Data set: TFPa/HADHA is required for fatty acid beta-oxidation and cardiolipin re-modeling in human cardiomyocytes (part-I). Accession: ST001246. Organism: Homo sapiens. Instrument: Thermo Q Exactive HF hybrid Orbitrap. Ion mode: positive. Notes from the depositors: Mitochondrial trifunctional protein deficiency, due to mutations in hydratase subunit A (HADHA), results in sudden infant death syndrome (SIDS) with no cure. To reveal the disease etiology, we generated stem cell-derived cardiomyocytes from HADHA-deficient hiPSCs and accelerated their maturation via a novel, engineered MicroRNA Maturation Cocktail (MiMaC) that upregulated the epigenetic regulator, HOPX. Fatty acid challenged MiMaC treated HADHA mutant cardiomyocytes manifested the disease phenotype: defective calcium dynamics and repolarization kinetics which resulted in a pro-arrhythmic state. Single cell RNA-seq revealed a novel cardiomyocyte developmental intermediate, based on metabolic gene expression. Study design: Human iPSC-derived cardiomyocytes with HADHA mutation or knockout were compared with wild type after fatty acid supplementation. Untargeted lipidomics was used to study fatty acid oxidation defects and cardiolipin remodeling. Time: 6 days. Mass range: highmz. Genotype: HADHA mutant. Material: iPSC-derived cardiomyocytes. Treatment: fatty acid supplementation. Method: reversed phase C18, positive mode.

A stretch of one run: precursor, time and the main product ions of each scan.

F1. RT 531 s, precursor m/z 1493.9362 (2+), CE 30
[81.0699,170];[93.0700,28];[95.0855,179];[107.0857,42];[109.1011,64];
[165.9879,34];[198.9744,305];[260.9317,38];[263.2387,34];[278.9405,853];
[296.9508,381];[298.1925,24];[304.2065,117];[461.2053,228];[597.1994,119];
[599.5026,526];[599.6034,24];[653.0454,25];[741.4419,166];[877.4331,400];
[895.4483,697];[1104.0927,25];[1493.9441,1000];[1517.9236,30];[1577.7306,25];
[2483.4331,28];[2854.5217,26];[2930.3643,32]

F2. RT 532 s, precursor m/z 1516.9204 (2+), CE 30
[95.0849,28];[119.1706,28];[164.9301,40];[173.7422,27];[198.9741,94];
[260.9299,98];[278.9402,229];[300.9218,109];[304.1803,45];[304.2212,120];
[461.2027,282];[462.2045,97];[502.0750,30];[597.1964,560];[598.1998,214];
[599.5031,43];[619.1772,350];[620.1790,119];[649.5168,43];[797.4637,58];
[798.4739,44];[877.4138,35];[899.4198,711];[900.4207,692];[948.3837,27];
[1214.6896,46];[1236.6722,58];[1516.9268,1000]

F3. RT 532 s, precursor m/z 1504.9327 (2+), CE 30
[92.2160,135];[135.7860,139];[181.6129,159];[198.9736,298];[219.7275,150];
[278.9405,1000];[296.9520,148];[304.1881,314];[304.2280,381];[344.0691,155];
[347.5882,136];[425.7798,133];[461.2036,475];[597.1948,660];[599.4984,570];
[619.1752,275];[712.4130,226];[716.8241,148];[877.4271,315];[895.4451,607];
[896.4567,224];[899.4119,836];[900.4142,243];[1130.8573,149];[1493.9106,293];
[1494.9305,535];[1515.9144,726];[1516.9159,299]

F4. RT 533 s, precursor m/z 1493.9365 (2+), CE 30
[79.0544,68];[81.0699,317];[93.0699,71];[95.0856,217];[107.0855,35];
[109.1013,117];[123.1172,80];[124.9375,68];[135.1170,36];[142.9486,40];
[198.9742,422];[260.9305,79];[263.2382,69];[278.9405,985];[278.9754,29];
[296.9509,411];[304.2092,90];[461.2039,247];[597.1944,121];[599.3931,32];
[599.5035,870];[741.4402,203];[797.4690,35];[815.4774,27];[877.4361,418];
[895.4480,829];[1213.6971,31];[1493.9438,1000]

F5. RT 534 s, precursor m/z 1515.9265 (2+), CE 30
[71.8323,24];[99.9316,24];[105.1859,22];[108.8555,22];[116.3555,22];
[163.8300,22];[198.9743,38];[208.4176,21];[230.6794,21];[255.4356,24];
[260.9282,88];[272.5175,29];[278.9404,215];[300.9224,46];[304.2188,114];
[353.5939,22];[461.2030,318];[597.1962,646];[619.1780,295];[797.4688,47];
[877.4394,35];[899.4184,1000];[917.4236,29];[1213.6865,46];[1235.6724,109];
[1515.9232,809];[1568.1324,30];[2277.0283,26]

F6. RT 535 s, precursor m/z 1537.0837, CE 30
[76.9571,75];[88.1122,1000];[95.0853,92];[102.5903,76];[112.7957,88];
[304.2140,452];[318.8420,78];[471.7467,90];[599.5060,943];[624.1807,103];
[711.1546,105];[752.0103,83]

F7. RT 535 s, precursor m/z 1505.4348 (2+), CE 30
[75.9062,94];[81.0701,145];[95.0855,116];[146.9046,95];[198.9742,570];
[260.9294,172];[278.9400,864];[296.9499,341];[304.2039,500];[461.2042,636];
[558.7367,113];[597.1934,917];[599.5004,433];[600.5023,144];[619.1800,195];
[686.6276,122];[877.4294,210];[895.4402,509];[899.4165,1000];[900.4157,426];
[1208.8641,110];[1493.9104,362];[1494.9277,202];[1515.9103,586];[1516.9130,527];
[1901.1949,103];[2157.3743,120];[2874.5654,115]

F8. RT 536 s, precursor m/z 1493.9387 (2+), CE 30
[79.0545,61];[81.0699,260];[83.0856,49];[93.0698,92];[95.0856,200];
[99.4906,28];[109.1016,106];[121.1016,51];[123.1173,78];[124.9381,76];
[133.1014,26];[135.1170,28];[142.9487,49];[198.9742,396];[260.9316,79];
[263.2384,61];[278.9406,1000];[296.9507,378];[304.2258,31];[461.2032,267];
[597.1928,128];[599.5024,596];[615.2104,47];[741.4445,183];[797.4683,28];
[877.4359,413];[895.4474,673];[1493.9429,919]

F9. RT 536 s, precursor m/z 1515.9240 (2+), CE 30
[99.9317,26];[104.2360,17];[164.9309,17];[168.4306,20];[198.9746,67];
[225.2387,19];[260.9317,94];[278.9417,170];[300.9251,89];[304.1959,64];
[304.2357,32];[340.9547,27];[391.5319,19];[461.2052,332];[495.2524,18];
[575.2205,18];[597.1964,685];[619.1775,355];[626.2435,18];[712.5717,22];
[741.4389,24];[797.4692,93];[877.4441,28];[899.4175,1000];[1213.6967,92];
[1235.6951,104];[1515.9260,808];[1981.1224,20]

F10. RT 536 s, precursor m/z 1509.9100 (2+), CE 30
[77.9354,112];[108.8419,80];[135.4119,98];[171.2945,90];[192.0057,85];
[230.2318,89];[230.5940,95];[294.9150,131];[304.2261,196];[599.5018,438];
[600.5053,112];[613.1547,431];[711.1504,153];[757.4174,127];[893.3981,1000];
[1509.8936,495];[1602.6051,107]

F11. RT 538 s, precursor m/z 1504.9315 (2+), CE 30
[81.0698,93];[95.0855,116];[124.9368,73];[198.9743,398];[260.9297,79];
[278.9413,1000];[296.9505,238];[300.9238,104];[304.2270,197];[343.1795,67];
[461.2037,356];[597.1961,584];[598.1970,78];[599.5017,281];[600.5040,106];
[619.1770,310];[712.2969,111];[741.4319,70];[877.4276,285];[895.4501,472];
[896.4591,89];[899.4236,751];[900.4135,250];[1216.6801,68];[1493.9537,437];
[1494.9398,401];[1515.9320,506];[1516.9156,403]

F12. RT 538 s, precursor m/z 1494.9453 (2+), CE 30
[79.0541,69];[81.0699,237];[83.0856,46];[93.0700,85];[95.0855,195];
[109.1014,91];[121.1015,43];[123.1169,76];[124.9378,43];[142.9481,48];
[198.9743,329];[263.2381,70];[278.9406,881];[296.9507,357];[304.1969,40];
[304.2303,40];[461.2043,179];[597.2012,63];[599.5027,493];[600.5048,363];
[626.5231,48];[741.4484,120];[742.4431,85];[877.4330,235];[878.4407,178];
[895.4464,427];[896.4471,402];[1494.9462,1000]

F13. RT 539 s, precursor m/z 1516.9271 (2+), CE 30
[164.9293,49];[198.9744,57];[240.9212,28];[242.4896,29];[260.9292,145];
[278.9392,265];[300.9229,163];[304.2135,153];[340.9524,38];[461.2018,380];
[462.2070,128];[533.3979,28];[575.2152,34];[597.1970,646];[598.1988,245];
[619.1797,388];[620.1798,104];[797.4567,37];[877.4177,32];[899.4178,726];
[900.4219,729];[1235.6542,36];[1236.6847,94];[1516.9316,1000];[1616.7302,31];
[2320.2070,29];[2555.2463,35];[2722.2463,33]

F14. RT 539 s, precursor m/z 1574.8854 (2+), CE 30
[98.1855,174];[102.4930,161];[127.0459,189];[134.2081,169];[185.0356,159];
[226.3729,159];[227.5590,165];[278.9408,174];[304.2080,883];[336.0501,177];
[430.1612,175];[453.1474,173];[597.1983,379];[609.8301,178];[619.1782,248];
[711.1091,269];[864.5054,192];[899.4101,1000];[900.4076,720];[1516.9097,382]

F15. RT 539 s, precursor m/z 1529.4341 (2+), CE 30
[72.0588,98];[105.3610,107];[109.2196,95];[115.8473,90];[121.5626,91];
[160.9124,103];[178.8695,98];[260.9298,114];[300.9235,140];[304.1993,442];
[389.2372,93];[461.2021,186];[597.1944,879];[619.1755,227];[696.1708,110];
[711.0852,108];[884.1140,125];[899.4111,1000];[900.4194,231];[925.4294,442];
[1120.5167,116];[1162.0284,112];[1515.9176,221];[1529.4297,205];[2025.0192,129]

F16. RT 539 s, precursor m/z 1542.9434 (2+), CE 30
[83.3438,39];[102.2560,45];[131.3420,42];[260.9303,63];[278.9413,165];
[300.9232,87];[461.2049,198];[462.2082,49];[487.2186,61];[597.1992,404];
[598.1954,103];[619.1776,176];[620.1771,69];[645.1904,86];[899.4147,349];
[900.4230,321];[925.4293,262];[926.4321,208];[1240.7280,58];[1360.5344,49];
[1375.9817,57];[1542.9412,1000];[1562.2467,60]

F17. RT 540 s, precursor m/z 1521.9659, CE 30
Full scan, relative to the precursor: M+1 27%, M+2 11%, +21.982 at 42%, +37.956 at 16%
[73.9632,78];[77.7708,79];[79.6072,74];[81.0699,336];[82.2187,78];
[93.0700,76];[95.0854,184];[109.1008,76];[123.1166,87];[124.9371,122];
[142.9474,94];[198.9740,533];[274.9706,121];[278.9406,1000];[296.9516,397];
[304.2025,403];[326.2491,84];[461.2078,94];[599.5095,182];[626.5182,93];
[897.4622,129];[1521.9829,662]

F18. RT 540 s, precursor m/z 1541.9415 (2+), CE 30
[130.2975,27];[165.4582,25];[171.3210,39];[260.9305,51];[273.2555,31];
[278.9409,132];[300.9261,83];[303.7787,29];[304.2168,175];[309.2472,26];
[461.2038,190];[487.2157,61];[597.1961,389];[619.1758,217];[623.2109,150];
[645.1940,132];[712.5483,51];[797.4683,47];[823.4644,39];[899.4165,583];
[925.4337,472];[1239.7203,47];[1261.6970,119];[1541.9392,1000]

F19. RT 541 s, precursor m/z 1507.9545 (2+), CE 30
[108.2380,171];[198.9739,222];[240.7933,179];[274.9694,277];[278.9407,1000];
[296.9516,253];[304.1848,248];[304.2208,783];[599.4989,306];[600.5075,209];
[711.1412,230];[895.4459,276];[1049.5063,216];[1066.8081,221];[2035.5750,223]

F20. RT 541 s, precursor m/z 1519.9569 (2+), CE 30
[79.0542,59];[81.0700,275];[91.0542,49];[95.0854,191];[107.0851,57];
[109.1008,74];[123.1171,54];[124.9376,62];[198.9741,379];[260.9310,60];
[278.9404,1000];[296.9518,378];[304.2185,169];[461.2036,235];[597.1953,82];
[599.5031,364];[623.2083,55];[625.5148,206];[712.4484,71];[741.4397,58];
[767.4557,60];[877.4374,276];[895.4488,323];[899.4238,50];[903.4414,220];
[921.4618,414];[1239.7225,56];[1519.9622,925]

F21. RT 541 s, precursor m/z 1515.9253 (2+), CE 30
[81.2878,36];[182.6241,31];[198.9740,43];[264.2702,38];[278.9404,185];
[300.9212,67];[304.1859,64];[304.2234,93];[461.2015,298];[551.8825,40];
[597.1962,482];[599.5058,60];[619.1797,319];[711.0250,35];[797.4636,61];
[877.4325,57];[899.4167,1000];[1098.4437,38];[1213.7157,51];[1235.6564,118];
[1515.9255,900]

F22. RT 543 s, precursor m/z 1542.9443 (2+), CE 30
[94.4474,40];[124.1332,39];[134.2701,39];[139.6285,42];[198.9736,44];
[260.9306,52];[278.9420,153];[300.9235,153];[457.6218,40];[461.2036,208];
[462.2091,43];[487.2163,48];[595.9215,39];[597.1964,399];[598.1967,147];
[619.1743,163];[620.1761,53];[623.2104,181];[645.1923,44];[691.9114,41];
[711.0694,46];[899.4241,299];[900.4189,267];[925.4270,279];[926.4409,337];
[1193.8734,52];[1542.9506,1000];[2911.6702,62]

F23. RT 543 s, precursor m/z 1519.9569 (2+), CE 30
[73.1981,53];[81.0699,121];[93.0701,90];[95.0856,204];[123.2645,46];
[144.2785,53];[185.7404,55];[198.9738,399];[207.0963,50];[278.9401,940];
[296.9510,325];[304.1862,121];[304.2273,173];[461.2011,215];[599.4990,232];
[625.5175,224];[711.1669,80];[741.4459,93];[766.6970,78];[877.4300,264];
[895.4514,417];[903.4432,210];[921.4589,411];[927.7101,61];[1519.9594,1000];
[1651.7466,58]

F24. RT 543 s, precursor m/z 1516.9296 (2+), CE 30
[83.6708,50];[97.7777,47];[278.9396,107];[297.6832,49];[300.9255,67];
[304.2038,223];[311.4439,46];[328.0554,51];[461.2033,189];[469.7086,62];
[496.4340,54];[499.0950,52];[584.9111,53];[597.1913,537];[598.1982,97];
[599.9208,51];[619.1726,203];[620.1800,95];[711.0878,64];[856.7570,56];
[899.4130,548];[900.4216,521];[1047.7173,58];[1516.9275,1000];[1679.2061,61]

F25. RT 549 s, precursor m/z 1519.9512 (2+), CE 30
[81.0700,114];[93.0378,83];[101.7795,83];[167.8235,83];[198.9749,223];
[278.9395,730];[296.9517,190];[304.2266,224];[410.3268,99];[597.1922,118];
[601.5171,177];[897.4642,158];[901.4327,109];[919.4459,126];[1070.8757,100];
[1519.9535,1000]

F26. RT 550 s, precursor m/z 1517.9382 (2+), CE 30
[74.5126,42];[165.7742,44];[168.6523,61];[198.9734,80];[260.9309,91];
[278.9407,189];[300.9210,89];[304.1952,210];[340.9500,59];[433.8547,44];
[461.2050,303];[463.2230,70];[597.1976,571];[599.2120,282];[619.1770,287];
[621.1949,203];[711.1510,63];[877.4286,59];[899.4208,581];[900.4142,60];
[901.4357,636];[1215.6943,64];[1237.6630,62];[1446.4956,61];[1517.9381,1000]

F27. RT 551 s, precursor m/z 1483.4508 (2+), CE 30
[81.0699,201];[81.6408,123];[88.0536,135];[95.0853,177];[198.9751,231];
[235.6382,138];[274.9688,216];[278.9397,1000];[296.9495,186];[304.2228,664];
[338.1270,157];[528.7188,145];[599.5146,191];[601.5189,257];[712.5657,155];
[1557.3031,146];[2219.8447,190]

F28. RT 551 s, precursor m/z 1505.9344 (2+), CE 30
[75.5464,191];[99.4346,197];[198.9739,274];[278.9402,954];[304.2172,1000];
[311.6905,252];[461.2020,335];[463.2204,276];[548.0046,228];[565.0166,227];
[571.1791,247];[597.1977,870];[599.2080,351];[619.1719,297];[873.3896,262];
[899.4026,802];[901.4246,903];[1492.9135,371];[1517.9403,322]

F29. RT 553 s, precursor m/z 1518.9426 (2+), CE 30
[164.9311,41];[168.7655,27];[176.9940,29];[198.9751,94];[260.9300,126];
[278.9416,212];[300.9238,130];[304.1853,48];[304.2250,113];[461.2015,226];
[462.2097,47];[463.2184,47];[597.1965,393];[598.1998,139];[599.2132,172];
[600.2186,33];[619.1773,179];[620.1834,91];[621.1970,125];[798.4597,38];
[899.4191,342];[900.4213,347];[901.4301,410];[902.4390,377];[1215.7131,28];
[1216.7233,54];[1238.7031,53];[1518.9440,1000]

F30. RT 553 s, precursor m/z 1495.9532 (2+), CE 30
[79.0542,51];[81.0699,177];[83.0856,29];[93.0697,52];[95.0855,140];
[109.1011,65];[121.1010,45];[123.1169,31];[124.9381,56];[135.1167,50];
[198.9744,280];[260.9315,50];[274.9693,51];[278.9405,805];[296.9510,349];
[304.2183,70];[461.2041,124];[463.2200,56];[597.1974,70];[599.5048,297];
[601.5179,309];[741.4470,89];[743.4529,99];[877.4342,194];[879.4560,198];
[895.4471,352];[897.4621,377];[1495.9598,1000]

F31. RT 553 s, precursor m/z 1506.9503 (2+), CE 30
[81.0697,123];[90.3991,92];[95.0856,134];[198.9741,526];[278.9402,1000];
[296.9524,437];[304.2100,476];[461.2041,446];[463.2201,127];[597.1932,498];
[599.2079,178];[599.5016,182];[600.5123,115];[601.5163,119];[619.1768,184];
[621.2000,107];[899.4120,399];[900.4182,147];[901.4250,411];[902.4265,166];
[1238.3121,93];[1495.9651,113];[1496.9338,326];[1517.9493,256];[1518.9320,506];
[1519.9297,142];[1950.1476,96];[2380.3765,93]

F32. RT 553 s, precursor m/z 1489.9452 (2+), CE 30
[81.0698,115];[95.0858,115];[106.5216,89];[170.2693,86];[225.0286,92];
[236.7178,89];[290.9431,1000];[304.1949,378];[307.3466,85];[308.0194,100];
[308.9451,119];[520.1545,86];[591.1801,435];[593.1959,151];[599.4996,328];
[601.5157,137];[673.4881,99];[711.0898,154];[711.9577,101];[871.4324,208];
[873.4379,125];[889.4324,538];[891.4487,465];[1489.9302,559];[1667.6462,126]

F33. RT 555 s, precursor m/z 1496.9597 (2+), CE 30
[81.0698,174];[83.0855,56];[93.0702,70];[95.0854,169];[107.0856,53];
[109.1015,81];[121.1012,52];[124.9382,52];[198.9745,280];[274.9696,60];
[278.9404,853];[296.9510,384];[304.2069,64];[461.2065,101];[599.5037,306];
[600.5057,195];[601.5192,319];[602.5211,143];[742.4449,52];[877.4370,101];
[878.4338,120];[879.4538,131];[880.4542,99];[895.4493,210];[896.4475,203];
[897.4634,202];[898.4666,214];[1496.9622,1000]

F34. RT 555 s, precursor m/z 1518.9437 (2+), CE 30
[168.7664,25];[198.9751,97];[260.9303,120];[278.9404,235];[300.9214,123];
[304.2176,110];[340.9545,32];[461.2013,223];[462.2086,68];[463.2218,42];
[597.1960,434];[598.1997,129];[599.2115,205];[600.2155,75];[619.1757,180];
[620.1857,76];[621.1959,114];[622.1957,32];[712.4572,24];[798.4712,33];
[899.4191,425];[900.4236,294];[901.4333,337];[902.4401,282];[1216.7162,70];
[1237.6892,30];[1238.6925,79];[1518.9429,1000]

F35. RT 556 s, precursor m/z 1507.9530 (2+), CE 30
[81.0699,149];[95.0854,171];[198.9743,442];[278.9405,1000];[296.9506,313];
[304.1934,259];[304.2337,210];[461.2038,390];[463.2215,132];[597.1944,512];
[599.2101,113];[599.5012,154];[601.5179,161];[619.1786,134];[877.4366,113];
[895.4462,142];[897.4534,320];[899.4149,488];[900.4177,287];[901.4282,402];
[902.4334,153];[1203.8539,98];[1495.9802,141];[1496.9368,344];[1497.9474,109];
[1517.9075,353];[1518.9429,587];[1519.9113,105]

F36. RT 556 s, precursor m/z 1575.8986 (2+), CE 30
[73.2136,152];[89.8913,163];[175.6440,137];[304.2226,548];[461.2088,221];
[522.4424,157];[597.1974,268];[619.1677,157];[899.4167,776];[901.4299,822];
[1348.3518,177];[1517.9218,647];[1525.5288,170];[1575.8795,1000];[1647.8630,166];
[1837.8348,190];[2698.5664,175]

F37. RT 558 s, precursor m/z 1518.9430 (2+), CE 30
[198.9750,57];[249.5835,30];[260.9302,111];[278.9403,269];[300.9230,115];
[304.2010,133];[340.9525,35];[461.2048,205];[462.2075,44];[463.2209,42];
[597.1968,426];[598.2014,178];[599.2129,234];[600.2083,45];[619.1760,206];
[620.1854,31];[621.1924,113];[712.5991,43];[800.4664,30];[899.4150,357];
[900.4249,378];[901.4369,418];[902.4328,288];[922.4352,32];[1216.7108,51];
[1238.6887,56];[1518.9452,1000];[1770.1464,29]

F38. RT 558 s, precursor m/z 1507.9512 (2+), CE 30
[78.5887,132];[81.0701,205];[140.0017,152];[198.9743,226];[210.3866,119];
[260.9300,126];[278.9401,1000];[296.9517,250];[304.1946,576];[326.8658,141];
[419.2975,137];[426.7134,138];[461.2044,172];[597.1923,263];[601.5168,177];
[713.9496,178];[769.7700,123];[895.4315,175];[899.4113,224];[901.4366,481];
[902.4348,215];[1273.6359,149];[1496.9531,456];[1497.9462,158];[1517.9302,215];
[1518.9192,658];[1717.6758,181];[1718.2582,147]

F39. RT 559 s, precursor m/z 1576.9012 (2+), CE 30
[70.6555,129];[77.5489,153];[80.2478,138];[110.8684,150];[151.9065,157];
[216.6813,140];[278.9417,167];[304.1918,306];[404.0689,160];[597.1984,280];
[631.7376,172];[899.4180,260];[900.4199,289];[901.4276,274];[902.4346,226];
[1518.9441,978];[1576.8915,1000]

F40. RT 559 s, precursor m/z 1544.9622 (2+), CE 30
[101.4772,63];[160.9825,59];[188.7171,62];[201.0317,71];[208.8268,76];
[236.1522,63];[260.9319,76];[278.9405,101];[300.9240,77];[304.1880,139];
[304.2286,195];[597.1944,269];[598.1936,99];[599.2132,81];[619.1788,137];
[624.2075,76];[711.0587,94];[899.4100,99];[900.4144,70];[901.4338,111];
[902.4331,133];[925.4355,92];[926.4482,109];[927.4438,255];[928.4422,91];
[1544.9569,1000]

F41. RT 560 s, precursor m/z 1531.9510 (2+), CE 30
[73.9879,225];[128.8543,239];[141.2058,299];[186.7287,240];[209.8503,223];
[260.9296,251];[278.9401,427];[300.9239,402];[304.2228,1000];[334.6695,270];
[461.2039,400];[500.0178,244];[597.1939,993];[602.9935,276];[619.1678,347];
[792.6670,244];[899.4120,396];[901.4171,493];[1152.8843,269];[1517.9418,325]

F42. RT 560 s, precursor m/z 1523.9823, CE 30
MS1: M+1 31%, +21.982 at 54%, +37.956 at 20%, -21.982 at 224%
[79.6969,137];[81.0699,181];[84.7116,120];[91.0540,128];[93.0052,117];
[98.0439,114];[106.9619,107];[130.7343,130];[189.0793,129];[198.9749,148];
[278.9405,1000];[296.9502,221];[304.1996,558];[304.2368,169];[614.2480,150];
[711.0401,225];[813.4518,148];[897.4399,159];[923.4698,195];[937.6517,137];
[1226.1259,161];[1270.0966,161];[1523.9817,921]

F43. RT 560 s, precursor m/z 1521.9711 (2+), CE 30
[72.7868,25];[81.0699,116];[93.0699,61];[95.0855,52];[107.0859,39];
[109.1008,50];[114.4686,26];[198.9742,236];[278.9405,764];[296.9521,325];
[304.1962,145];[430.5255,31];[461.2038,43];[491.6045,31];[599.5034,67];
[601.5166,154];[625.5170,143];[627.5328,106];[877.4306,54];[879.4440,136];
[895.4325,135];[897.4507,156];[897.6511,32];[903.4521,65];[905.4616,43];
[921.4577,227];[923.4662,162];[1521.9708,1000]

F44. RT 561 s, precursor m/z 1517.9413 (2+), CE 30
[76.5115,34];[91.2092,30];[138.7079,36];[154.7762,33];[179.3405,32];
[278.9425,82];[300.9227,58];[304.2023,172];[461.2035,170];[463.2208,61];
[592.4088,37];[597.1968,274];[599.2107,137];[619.1755,222];[621.1924,46];
[711.1179,51];[899.4179,407];[901.4323,467];[1485.4425,45];[1517.9401,1000]

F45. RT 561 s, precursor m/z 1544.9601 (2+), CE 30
[85.8598,48];[100.3337,44];[104.1283,43];[117.4251,52];[147.9522,46];
[198.9735,63];[260.9289,75];[272.3287,53];[278.9393,182];[304.2170,234];
[461.2030,103];[597.1942,189];[598.2003,76];[598.3494,46];[613.1780,54];
[619.1779,76];[711.0527,67];[900.4078,53];[901.4324,167];[902.4257,68];
[925.4399,65];[926.4326,83];[927.4424,70];[928.4506,55];[1544.9565,1000];
[2219.1006,50];[2719.0176,49];[2995.1138,55]

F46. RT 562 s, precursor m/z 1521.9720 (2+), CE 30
[71.2302,68];[72.6863,64];[81.0698,101];[85.1863,81];[93.0178,66];
[95.0854,101];[109.1009,65];[134.7106,65];[198.9745,295];[278.9411,809];
[296.9516,149];[304.2166,363];[321.7478,70];[461.2026,88];[599.5037,157];
[625.5173,87];[877.4203,87];[879.4417,80];[895.4467,150];[897.4515,119];
[903.4357,78];[921.4508,292];[923.4706,131];[1360.3760,74];[1521.9742,1000]

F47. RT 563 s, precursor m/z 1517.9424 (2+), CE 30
[89.6838,58];[112.8327,65];[168.6524,64];[183.8204,68];[222.5523,68];
[270.8444,77];[278.9405,122];[300.9233,73];[304.1966,266];[336.9001,67];
[461.2018,117];[463.2219,64];[597.1939,336];[599.2144,219];[619.1764,253];
[621.1902,121];[899.4175,648];[901.4315,604];[1086.8604,72];[1517.9498,1000];
[1988.0868,67]

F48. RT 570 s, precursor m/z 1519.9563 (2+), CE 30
[100.1559,31];[106.6340,38];[117.0617,31];[138.1228,38];[156.8379,30];
[168.7232,31];[260.9293,52];[278.9407,174];[300.9233,54];[304.1917,80];
[304.2299,69];[340.9555,40];[461.2008,142];[463.2185,140];[597.1955,209];
[599.2105,401];[619.1753,164];[621.1902,176];[669.9515,38];[711.1739,41];
[738.5153,40];[810.9582,37];[901.4323,917];[902.4275,46];[1239.7072,56];
[1519.9573,1000]

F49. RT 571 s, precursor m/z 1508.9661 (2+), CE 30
[72.2054,120];[136.3196,111];[164.1111,111];[198.9742,140];[278.9409,1000];
[296.9499,170];[304.1916,324];[304.2315,259];[357.6752,128];[396.4166,115];
[478.2327,125];[559.0443,137];[599.2068,193];[601.5173,156];[602.5248,161];
[621.1914,150];[713.2070,216];[897.4620,207];[901.4250,273];[902.4302,226];
[1498.9504,190];[1520.9275,484]

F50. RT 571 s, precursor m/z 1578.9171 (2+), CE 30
[76.8426,103];[80.5990,140];[82.3708,104];[83.1732,98];[179.9087,117];
[278.9396,137];[291.4105,127];[300.9283,107];[301.8153,122];[304.2109,572];
[463.2217,224];[464.2168,141];[597.1868,154];[599.2152,382];[621.1887,157];
[628.1173,114];[711.0652,163];[901.4337,1000];[902.4332,467];[1520.9352,692];
[1578.9312,820];[2001.6644,140]

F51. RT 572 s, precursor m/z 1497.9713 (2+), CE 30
[81.0699,210];[83.0853,47];[93.0697,41];[95.0856,172];[97.1010,34];
[109.1007,83];[121.1011,45];[124.9371,29];[142.9479,87];[149.1314,29];
[198.9745,425];[260.9300,39];[278.9405,1000];[296.9513,396];[304.1925,98];
[304.2305,41];[461.2025,121];[463.2198,141];[597.1981,29];[599.2141,77];
[599.4990,27];[601.5178,589];[743.4577,205];[879.4559,330];[897.4628,707];
[898.4712,35];[1155.9940,30];[1497.9703,937]
